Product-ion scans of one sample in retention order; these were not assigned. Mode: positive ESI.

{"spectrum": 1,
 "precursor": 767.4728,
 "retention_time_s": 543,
 "masses": [158.9639, 226.9526, 237.0677, 358.1490, 362.9335, 395.3106, 429.2131, 430.2059, 430.9163, 431.2092, 520.3063, 568.4930, 584.3803, 632.9903, 647.8679, 705.5069, 765.6567, 767.4701],
 "heights": [10, 27, 11, 9, 18, 29, 50, 9, 16, 11, 12, 13, 12, 9, 11, 9, 10, 100]}

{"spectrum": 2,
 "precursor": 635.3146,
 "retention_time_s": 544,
 "masses": [89.9807, 158.9622, 193.0792, 200.9513, 226.9489, 226.9803, 227.9502, 228.1258, 263.1250, 294.9368, 330.2005, 362.9249, 467.3009, 491.2097, 618.5319, 632.4385, 633.3874, 635.3069],
 "heights": [12, 17, 10, 10, 100, 15, 11, 13, 14, 11, 11, 33, 12, 11, 12, 10, 13, 15]}

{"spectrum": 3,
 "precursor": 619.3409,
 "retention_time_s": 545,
 "masses": [129.9830, 158.9615, 175.9496, 211.1081, 226.9484, 239.1276, 264.2675, 289.1618, 293.1483, 327.2017, 328.1889, 329.1992, 349.1743, 350.1819, 359.2260, 449.2539, 586.3721, 619.3372],
 "heights": [7, 7, 6, 6, 15, 7, 9, 8, 18, 13, 6, 8, 38, 7, 7, 11, 6, 100]}

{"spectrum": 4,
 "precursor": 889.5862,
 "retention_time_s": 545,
 "masses": [158.9641, 226.9502, 243.9310, 263.1376, 291.1993, 351.1730, 391.3226, 421.9137, 430.2093, 483.3629, 551.1257, 608.8878, 619.3566, 620.3293, 689.4481, 757.3412, 821.5979, 822.6003],
 "heights": [17, 34, 15, 17, 21, 17, 17, 16, 16, 15, 15, 16, 24, 17, 18, 18, 100, 35]}

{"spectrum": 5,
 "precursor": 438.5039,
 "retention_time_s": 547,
 "masses": [122.9545, 135.1188, 214.2431, 226.9529, 232.9039, 242.2659, 242.2907, 356.3029, 366.1563, 371.1621, 389.1779, 391.2104, 392.2109, 433.7465, 436.1206, 436.3950, 436.5027, 438.5032],
 "heights": [3, 5, 3, 4, 3, 2, 2, 5, 3, 5, 4, 3, 2, 3, 2, 2, 4, 100]}

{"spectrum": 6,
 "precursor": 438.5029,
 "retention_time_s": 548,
 "masses": [181.0475, 186.2200, 212.1542, 214.2479, 270.3165, 301.9243, 317.1228, 324.1898, 348.7881, 349.2342, 400.2368, 411.2731, 422.3532, 422.4186, 425.4510, 435.6758, 436.4946, 438.5026],
 "heights": [3, 4, 2, 3, 7, 3, 3, 2, 2, 6, 3, 2, 2, 3, 4, 2, 3, 100]}

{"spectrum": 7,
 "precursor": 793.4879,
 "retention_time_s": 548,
 "masses": [123.0427, 200.9543, 301.9174, 336.9276, 355.2591, 404.9072, 413.2249, 438.3093, 488.8985, 491.2625, 492.2609, 641.8650, 676.8475, 756.1663, 789.5490, 791.4908, 791.6725, 793.4882],
 "heights": [5, 6, 6, 7, 5, 5, 5, 5, 5, 8, 7, 5, 5, 4, 5, 6, 4, 100]}

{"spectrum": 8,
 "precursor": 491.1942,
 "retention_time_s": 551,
 "masses": [112.0173, 113.0212, 158.9706, 165.0857, 174.9561, 176.9670, 179.1020, 195.0995, 209.1132, 224.1352, 225.1382, 226.0939, 226.9492, 266.9485, 289.0835, 379.0663, 381.2631, 488.3518],
 "heights": [24, 21, 18, 18, 18, 30, 32, 23, 100, 80, 18, 18, 18, 19, 25, 39, 21, 19]}

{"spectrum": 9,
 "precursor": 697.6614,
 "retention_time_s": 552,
 "masses": [90.9767, 200.9428, 222.8636, 226.9501, 242.9227, 270.9929, 294.9208, 341.1766, 357.2798, 360.3213, 361.3264, 362.3250, 364.2806, 364.3664, 475.2169, 514.8850, 629.0213, 679.5056],
 "heights": [8, 6, 7, 17, 7, 7, 7, 6, 6, 100, 31, 12, 7, 11, 7, 8, 7, 6]}

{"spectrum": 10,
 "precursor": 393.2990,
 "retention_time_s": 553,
 "masses": [116.0582, 121.0280, 129.9856, 149.0223, 150.0248, 151.0226, 167.0370, 189.1670, 199.1298, 241.1853, 281.1710, 282.1769, 323.0112, 327.2961, 365.1734, 377.3212, 391.1891, 393.2949],
 "heights": [4, 4, 3, 100, 16, 3, 4, 3, 4, 3, 15, 7, 3, 4, 3, 3, 3, 41]}

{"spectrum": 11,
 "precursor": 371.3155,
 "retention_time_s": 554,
 "masses": [101.0594, 110.9550, 111.0436, 111.1102, 112.0478, 129.0535, 130.9973, 131.0565, 187.1387, 207.8536, 283.2569, 324.3288, 325.3296, 369.3077],
 "heights": [56, 8, 60, 5, 15, 100, 6, 14, 11, 12, 10, 16, 21, 13]}

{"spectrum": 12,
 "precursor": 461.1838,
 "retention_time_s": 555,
 "masses": [113.9727, 120.9867, 150.1309, 225.0887, 227.0858, 236.9287, 237.9291, 238.9227, 258.0676, 259.0785, 281.1765, 349.0543, 350.0573, 351.0503, 363.2960, 393.2883, 394.3835, 461.1810],
 "heights": [5, 5, 6, 7, 6, 35, 5, 12, 5, 23, 6, 100, 22, 16, 5, 11, 5, 33]}

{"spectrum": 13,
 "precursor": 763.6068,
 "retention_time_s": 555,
 "masses": [184.0690, 226.9516, 270.9721, 320.2192, 336.9234, 343.2185, 361.3261, 393.2952, 394.3025, 395.1387, 404.9114, 413.2451, 425.3092, 438.4862, 461.1804, 704.5164, 761.5073, 761.5188],
 "heights": [7, 11, 6, 7, 7, 6, 6, 100, 13, 6, 7, 6, 6, 6, 6, 6, 9, 12]}

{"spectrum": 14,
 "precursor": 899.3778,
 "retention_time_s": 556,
 "masses": [158.9652, 222.1532, 226.9474, 226.9817, 336.9273, 337.9265, 378.9263, 461.1777, 462.1752, 462.1943, 463.1699, 464.1831, 504.8439, 540.9197, 553.3237, 608.8858, 693.8392, 821.5480],
 "heights": [29, 19, 33, 16, 21, 17, 21, 100, 17, 26, 25, 19, 17, 18, 15, 16, 16, 16]}

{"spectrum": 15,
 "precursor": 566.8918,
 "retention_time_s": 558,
 "masses": [95.0855, 105.0696, 119.0884, 135.0768, 155.0784, 157.1024, 158.9618, 169.0996, 211.1441, 226.9514, 273.1669, 294.9371, 313.1875, 327.2111, 369.2748, 370.2622, 417.2934, 460.3641],
 "heights": [10, 10, 10, 9, 9, 15, 25, 9, 9, 100, 16, 9, 9, 10, 12, 9, 9, 10]}

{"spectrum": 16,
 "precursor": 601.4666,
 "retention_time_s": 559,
 "masses": [107.0886, 108.0877, 128.9536, 133.1041, 158.9632, 169.0970, 209.1304, 293.1403, 305.2678, 317.1518, 319.1646, 362.9270, 401.2615, 401.3174, 545.3427, 580.1804, 599.3482, 601.4670],
 "heights": [6, 5, 6, 8, 6, 6, 5, 5, 6, 5, 6, 6, 7, 7, 10, 6, 6, 100]}

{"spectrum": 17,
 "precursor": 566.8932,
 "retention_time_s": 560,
 "masses": [123.0772, 145.1016, 158.9625, 173.1604, 183.1157, 223.1496, 224.1646, 225.1639, 226.9500, 227.9558, 281.3087, 284.3042, 294.9413, 338.2661, 360.2438, 362.9269, 393.3239, 476.3632],
 "heights": [10, 13, 32, 12, 14, 12, 10, 10, 100, 12, 11, 10, 13, 19, 13, 45, 10, 12]}

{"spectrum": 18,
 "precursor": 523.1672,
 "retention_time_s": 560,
 "masses": [112.0080, 113.0213, 151.1094, 168.0746, 179.1040, 195.0997, 209.1145, 210.1152, 224.0330, 224.1362, 225.1394, 227.1306, 242.1475, 256.1258, 258.0704, 288.0825, 312.3214, 521.3188],
 "heights": [3, 8, 5, 3, 4, 3, 29, 2, 3, 100, 17, 5, 10, 3, 3, 4, 4, 3]}

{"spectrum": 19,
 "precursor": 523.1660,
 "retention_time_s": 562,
 "masses": [184.8947, 196.1091, 209.1140, 224.1377, 225.1416, 226.9502, 242.1485, 243.2057, 247.1540, 250.1794, 257.1217, 270.3159, 289.1772, 300.2856, 360.2966, 460.2231, 521.3490, 521.3918],
 "heights": [11, 11, 38, 100, 16, 12, 11, 12, 14, 14, 14, 11, 12, 13, 11, 14, 11, 17]}

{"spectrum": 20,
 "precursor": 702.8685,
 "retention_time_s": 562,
 "masses": [139.1149, 160.1075, 200.9518, 226.9500, 227.9469, 294.9378, 305.1634, 333.1236, 362.9316, 404.2970, 417.0453, 430.8587, 430.9073, 438.5184, 483.2128, 557.9153, 568.4351, 569.4411],
 "heights": [8, 7, 7, 100, 9, 23, 8, 8, 21, 9, 8, 11, 10, 7, 7, 8, 16, 11]}

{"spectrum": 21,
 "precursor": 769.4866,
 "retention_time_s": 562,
 "masses": [176.1118, 226.9497, 226.9862, 227.9497, 294.9377, 313.2755, 333.1926, 336.9157, 362.9309, 363.9304, 420.8787, 430.9170, 491.2678, 519.3057, 519.8751, 567.2670, 766.5574, 769.4879],
 "heights": [9, 57, 8, 9, 18, 7, 9, 8, 39, 9, 7, 21, 9, 11, 8, 8, 8, 100]}

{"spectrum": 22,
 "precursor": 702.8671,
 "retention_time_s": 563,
 "masses": [123.1134, 158.9614, 226.9499, 227.9491, 294.9376, 296.9446, 345.1699, 346.0320, 362.9287, 387.2995, 430.9163, 446.9053, 465.2313, 504.8554, 553.4295, 568.4375, 571.2972, 575.3764],
 "heights": [14, 37, 100, 13, 21, 15, 17, 15, 62, 13, 22, 14, 13, 13, 12, 21, 12, 13]}

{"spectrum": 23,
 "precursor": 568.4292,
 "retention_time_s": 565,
 "masses": [105.0668, 132.0919, 133.0985, 134.1092, 143.0839, 145.0984, 158.9621, 185.1319, 187.1476, 209.1307, 226.9508, 233.1319, 239.1783, 262.1651, 265.1944, 284.2100, 338.2689, 568.4337],
 "heights": [13, 9, 13, 12, 9, 23, 49, 19, 16, 21, 100, 9, 9, 9, 16, 9, 9, 14]}

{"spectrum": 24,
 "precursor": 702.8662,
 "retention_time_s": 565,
 "masses": [158.9627, 221.0229, 226.9497, 294.9363, 314.2730, 336.9337, 362.9250, 393.2972, 395.3113, 429.2448, 430.9176, 451.8926, 456.8816, 521.4415, 544.8581, 589.3818, 605.3898, 699.3659],
 "heights": [21, 7, 100, 19, 8, 9, 32, 7, 7, 7, 25, 8, 7, 9, 7, 7, 7, 7]}

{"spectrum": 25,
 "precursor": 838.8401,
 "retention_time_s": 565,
 "masses": [139.1125, 226.9548, 227.9516, 242.9418, 294.9367, 336.9337, 362.9241, 363.9196, 430.9136, 444.7709, 458.8320, 498.9041, 524.8464, 566.9039, 706.6460, 769.4911, 770.4924, 791.4603],
 "heights": [13, 30, 18, 17, 12, 19, 98, 12, 60, 13, 13, 33, 14, 12, 16, 100, 39, 13]}

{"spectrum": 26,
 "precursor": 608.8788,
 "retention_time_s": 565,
 "masses": [102.0882, 132.9800, 158.9704, 198.9705, 200.9524, 226.9496, 265.9596, 267.0926, 267.2129, 316.1917, 333.0580, 336.9221, 337.9391, 406.2479, 413.1933, 568.4567, 592.3860, 592.5604],
 "heights": [10, 10, 20, 9, 100, 14, 24, 9, 11, 10, 11, 20, 15, 10, 10, 10, 10, 11]}

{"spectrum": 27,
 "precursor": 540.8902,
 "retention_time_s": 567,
 "masses": [86.1050, 124.0430, 150.1224, 174.9492, 186.9927, 200.9511, 203.1360, 229.1234, 265.2845, 268.9307, 367.1939, 378.8983, 397.2614, 408.2931, 510.3407, 537.6243, 538.6099, 539.3810],
 "heights": [11, 15, 14, 11, 13, 100, 12, 17, 13, 13, 12, 11, 12, 12, 13, 25, 12, 18]}

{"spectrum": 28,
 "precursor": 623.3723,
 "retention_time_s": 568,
 "masses": [136.1128, 157.1009, 182.1315, 183.1159, 195.0961, 200.9516, 216.9160, 226.9523, 264.2700, 281.2589, 293.1511, 297.1906, 336.9222, 340.3601, 351.2166, 353.2063, 412.3203, 623.3753],
 "heights": [11, 15, 11, 11, 12, 27, 16, 28, 39, 12, 36, 16, 17, 14, 12, 29, 12, 100]}

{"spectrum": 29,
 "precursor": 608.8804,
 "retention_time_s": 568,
 "masses": [109.0666, 135.1116, 143.0913, 176.1489, 200.9507, 226.9563, 259.2056, 293.1458, 294.2388, 305.9012, 325.3276, 330.3147, 332.1947, 335.2122, 336.9250, 342.3324, 344.3467, 513.3392],
 "heights": [12, 12, 11, 12, 100, 13, 12, 11, 12, 12, 13, 11, 11, 11, 19, 19, 11, 11]}

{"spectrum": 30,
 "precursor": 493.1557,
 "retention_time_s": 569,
 "masses": [140.9590, 158.9613, 179.0983, 215.1831, 218.9244, 223.0961, 258.0696, 259.0665, 260.0689, 276.0865, 278.0802, 291.0553, 317.0807, 381.0317, 473.2855, 476.3776, 491.3059, 491.4352],
 "heights": [13, 11, 10, 10, 14, 9, 100, 23, 20, 9, 14, 15, 11, 9, 9, 10, 10, 11]}

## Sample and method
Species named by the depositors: Scleractinia
Mass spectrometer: maXis
Preparation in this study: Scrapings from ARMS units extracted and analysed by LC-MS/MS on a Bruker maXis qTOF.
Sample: setting: coral reef with pH gradient, Papua New Guinea; method: maXis qTOF LC-MS; material: ARMS unit scrapings
Data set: Papua New Guinea pH gradient ARMS
MassIVE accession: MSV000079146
